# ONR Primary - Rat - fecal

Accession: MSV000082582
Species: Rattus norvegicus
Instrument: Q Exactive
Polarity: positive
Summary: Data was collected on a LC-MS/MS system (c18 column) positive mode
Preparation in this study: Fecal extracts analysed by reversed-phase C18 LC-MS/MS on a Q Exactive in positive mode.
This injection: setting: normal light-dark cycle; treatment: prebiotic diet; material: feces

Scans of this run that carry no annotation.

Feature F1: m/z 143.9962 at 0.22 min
56.9653 2
84.0115 2
84.0809 4
84.9598 100
102.0219 10
102.9703 16
120.0324 3
120.9808 5

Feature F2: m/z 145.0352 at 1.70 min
56.9654 2
84.9599 100
85.9633 2
97.0077 5
102.9704 18
120.9810 6
121.9663 12
122.0193 75
126.9555 2

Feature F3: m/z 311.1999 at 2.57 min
67.0548 5
81.0703 7
86.0968 8
87.9960 5
94.9595 6
107.0862 10
120.0821 6
133.1016 9
157.1015 7
159.1172 7
181.1010 6
195.1173 8
229.1228 7
239.0208 8
251.1800 13
252.1851 6
293.1380 13
293.1900 9
311.2012 100

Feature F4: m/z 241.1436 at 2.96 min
67.0549 9
79.0546 11
81.0701 33
91.0546 10
93.0701 22
95.0856 9
97.0651 11
107.0494 35
107.0857 9
111.0443 13
121.0651 69
125.0606 6
131.0851 10
133.1014 9
135.1170 22
137.8280 5
145.1012 26
149.1328 6
159.1170 68
163.1117 6
169.1012 25
177.1276 37
181.0473 7
187.1116 52
195.1383 9
205.1226 100
223.1341 31
241.1420 57

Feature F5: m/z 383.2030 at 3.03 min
72.0812 6
79.9964 5
86.0967 10
110.0708 7
129.1149 5
301.1535 13
383.2044 100

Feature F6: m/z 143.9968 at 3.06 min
56.9653 2
79.0182 3
84.9599 100
97.0078 6
102.9703 17
120.0237 20
120.9811 5
121.9663 8
122.0193 21
128.0620 2

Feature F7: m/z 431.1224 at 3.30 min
51.0031 2
69.0704 3
81.0702 3
82.9529 3
86.0964 6
95.0854 3
97.0650 3
99.0806 3
123.0806 4
141.0903 4
147.1160 4
159.1156 4
161.8800 3
216.9412 3
224.0662 100
271.2062 4
299.2375 4
349.1494 34
389.2297 12
390.2351 4
391.2447 4
413.3087 4

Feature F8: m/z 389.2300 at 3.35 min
98.0486 2
107.0844 2
114.9409 2
134.0970 3
353.2497 7
371.2213 8
371.2626 4
389.2328 100

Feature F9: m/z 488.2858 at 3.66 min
110.0713 8
178.0976 25
180.1021 2
184.1088 6
196.1082 100
197.1111 4
447.2719 3
488.2884 19

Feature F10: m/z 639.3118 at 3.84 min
212.0458 2
212.0659 55
213.0702 3
224.0660 84
337.1519 3
345.1552 100
346.1584 8
389.1450 49
390.1490 2
470.2400 22
514.2288 46
515.2328 5
639.3148 8

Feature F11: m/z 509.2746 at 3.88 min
126.0912 2
144.0809 31
168.1020 14
180.1020 100
181.1054 6
217.0976 11
293.1860 6
305.1854 5

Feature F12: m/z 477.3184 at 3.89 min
75.0266 12
92.0527 4
104.0516 3
139.0064 3
163.1112 3
254.1575 6
261.0087 3
477.3201 100

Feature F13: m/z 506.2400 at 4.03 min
73.0372 2
81.0702 4
84.9599 5
90.9789 3
171.0917 16
180.1010 4
212.8033 3
276.9347 2
289.1347 2
309.1590 3
317.3232 3
383.1913 12
401.1999 21
419.2106 14
437.2234 10
465.2160 25
483.2265 100
484.2305 16
501.2368 12

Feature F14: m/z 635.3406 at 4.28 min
148.0732 15
202.0840 44
204.0630 13
206.0793 20
327.1680 16
331.1629 100
332.1663 8

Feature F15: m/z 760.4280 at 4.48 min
51.9207 2
93.0703 3
180.1025 4
309.9611 3
315.2319 4
316.2378 3
343.1655 100
344.1701 10
355.2650 13
449.9932 3
468.2502 5
469.8010 3
730.8976 3

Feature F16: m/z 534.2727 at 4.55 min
103.9881 4
133.8770 4
221.9564 4
404.7008 4
411.2196 14
429.2341 28
447.2428 92
448.2447 7
465.2538 100
466.2610 6
476.3215 4
483.2628 6
493.2466 7
511.2581 39
534.2731 5

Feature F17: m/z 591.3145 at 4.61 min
120.0419 3
121.0726 2
140.0680 3
148.0735 12
180.1024 13
197.9454 3
202.0839 100
203.0873 4
287.1365 67
288.1405 4
299.1365 19
315.1682 53
319.3396 3
327.1689 11
591.3181 6

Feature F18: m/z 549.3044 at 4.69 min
107.8695 5
140.0683 23
180.1019 12
185.0813 5
314.0097 6
424.2217 25
445.2044 8
509.2206 7
549.2972 100

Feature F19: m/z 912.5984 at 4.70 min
431.2769 81
432.2796 12
502.2981 7
503.3000 11
504.3119 100
505.3145 13

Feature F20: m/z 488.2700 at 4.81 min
80.9481 40
95.0858 3
107.0859 3
112.1064 3
121.1020 3
149.0969 3
236.7540 2
290.7978 2
428.2531 9
429.2319 5
447.2423 42
465.2534 100
466.2576 14

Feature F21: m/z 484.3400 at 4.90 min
70.0655 100
75.0266 11
77.0225 3
92.0530 4
324.2530 10
352.2493 11
466.3266 3

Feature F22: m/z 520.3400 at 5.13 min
50.9275 1
52.0800 1
94.9749 1
107.0497 1
108.0809 2
109.0651 1
123.0439 1
127.0649 1
135.0439 4
150.0907 2
168.1020 27
169.1052 6
227.1068 8
228.1105 2
275.1743 2
293.1851 10
294.1891 5
332.0028 1
378.3743 1
431.2864 4
520.3356 100

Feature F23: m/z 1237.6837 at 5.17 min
148.0734 18
202.0839 68
203.0866 4
212.0660 26
224.0661 100
224.0883 3
225.0694 2
315.1672 99
316.1711 3
327.1671 15
337.1497 60
338.1544 2
349.1523 11
619.3448 14
641.3275 9

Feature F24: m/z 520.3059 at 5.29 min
91.9105 4
119.9320 3
174.9735 3
501.3546 5
502.3588 5
520.3023 100

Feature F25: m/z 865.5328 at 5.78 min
80.9481 100
82.9452 9
437.2644 17
438.2677 3
473.2410 37
474.2421 5

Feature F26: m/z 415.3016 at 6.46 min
64.9776 3
65.9432 2
80.9481 5
83.0259 3
90.9766 3
91.9122 3
115.0367 35
242.9468 3
251.9626 3
364.0700 3
397.3102 7
415.3033 100

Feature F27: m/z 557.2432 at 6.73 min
50.9140 5
51.9446 5
89.0598 8
90.9768 43
98.0283 6
99.0771 8
149.1338 7
176.2136 8
190.7890 7
219.8272 6
290.2374 6
421.2689 100
422.2745 7
489.2571 11

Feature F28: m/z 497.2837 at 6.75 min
90.9768 97
158.8582 4
191.1037 5
345.2401 17
346.9788 4
394.6684 4
415.2535 16
429.2973 100
430.3015 16
433.2634 74
434.2645 6
451.2744 38
473.6943 5

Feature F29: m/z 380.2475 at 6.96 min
277.1977 3
299.7501 4
309.9588 3
321.2091 51
339.1814 7
339.2206 100
340.2243 15
343.3995 4
357.2314 56
358.2346 4

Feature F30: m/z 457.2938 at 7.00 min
95.0858 3
97.1006 2
115.0366 65
116.0400 9
117.0410 2
121.1011 4
190.7847 2
237.2526 2
276.3324 2
457.2918 100

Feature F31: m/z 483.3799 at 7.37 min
58.9710 2
70.0655 12
90.8954 2
93.8968 3
165.8211 2
193.1200 12
313.2508 11
321.2752 4
326.2783 3
331.2608 14
483.3822 100

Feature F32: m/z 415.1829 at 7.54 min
58.9977 4
64.9778 26
90.9768 33
111.9238 5
347.1965 100
348.1994 8
370.7965 6

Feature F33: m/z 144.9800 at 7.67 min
62.9295 19
103.9556 11
121.9662 100
144.9821 5

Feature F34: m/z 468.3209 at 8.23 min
140.1185 4
172.0504 7
187.0367 4
250.2018 4
319.2591 18
468.3222 100

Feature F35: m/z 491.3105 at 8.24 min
58.0806 6
59.9381 7
60.0019 6
62.9772 7
82.9457 7
85.0658 7
90.9767 40
108.0002 7
194.1092 7
341.2439 40
491.3105 100

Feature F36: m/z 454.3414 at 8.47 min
93.0240 1
114.8893 1
172.0495 15
213.0878 4
305.2816 10
306.2856 1
368.4191 1
454.3422 100

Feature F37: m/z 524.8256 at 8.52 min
52.9703 5
53.9492 5
184.8888 100
252.8757 53
255.1015 7
320.8653 34
447.2945 7
448.6693 7

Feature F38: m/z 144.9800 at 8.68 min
62.9295 18
103.9556 12
121.9662 100
144.9823 5

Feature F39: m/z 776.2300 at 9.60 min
73.0472 42
91.0575 100
93.0371 3
149.0447 16
167.0556 36
223.0640 36
224.0645 4
225.0433 27
239.0974 4
268.9788 5
281.0519 11
285.0096 57
286.0099 3
297.0839 13
299.0615 85
299.0926 3
300.0621 9
341.0205 4
342.9999 3
344.9801 4
355.0704 99
356.0725 12
359.0295 50
360.0305 4
371.1010 28
373.0806 4
429.0895 20
663.7238 3

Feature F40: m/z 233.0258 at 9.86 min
87.9772 39
104.0084 100
147.0149 20
222.7505 6

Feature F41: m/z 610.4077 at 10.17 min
271.8741 2
283.2629 8
326.1688 2
401.1784 2
457.2579 16
458.2639 2
474.7027 2
569.3823 100
570.3836 15

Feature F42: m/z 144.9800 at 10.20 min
62.9295 18
103.9556 11
121.9663 100
144.9823 6

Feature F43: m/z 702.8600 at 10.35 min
90.9766 52
145.9784 4
149.9029 5
158.9642 64
226.9520 100
251.8814 4
314.6971 4
362.9268 17
405.0163 4
643.8789 5

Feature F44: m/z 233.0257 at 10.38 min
71.9192 6
77.0212 6
87.9769 46
104.0084 100
105.0038 8
139.9533 6
147.0142 23

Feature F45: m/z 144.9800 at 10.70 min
62.9295 19
103.9556 12
121.9662 100
144.9822 6

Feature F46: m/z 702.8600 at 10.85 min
81.8855 4
82.0566 4
90.9767 62
95.1324 4
98.9062 5
158.9643 64
226.9519 100
237.1892 5
246.7763 5
362.9259 10
373.3696 5
419.3351 5

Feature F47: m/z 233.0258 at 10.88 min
87.9772 48
91.8790 5
104.0084 100
105.0041 6
147.0144 26
174.1282 7
192.9243 5
203.2382 6
218.0486 6

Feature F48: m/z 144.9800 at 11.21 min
62.9295 18
103.9557 12
121.9663 100
144.9823 6

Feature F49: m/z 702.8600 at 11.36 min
77.8756 4
90.9767 74
158.9642 64
162.9040 5
226.9521 100
492.4891 5
618.7874 5

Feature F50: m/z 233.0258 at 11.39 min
87.9771 54
104.0084 100
105.0044 7
109.8603 6
147.0147 30
174.1281 7

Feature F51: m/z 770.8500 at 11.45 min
55.9500 5
56.9503 5
64.9782 6
90.9766 43
158.9642 68
188.2433 6
226.9517 100
241.0124 7
362.9279 12
586.6439 7
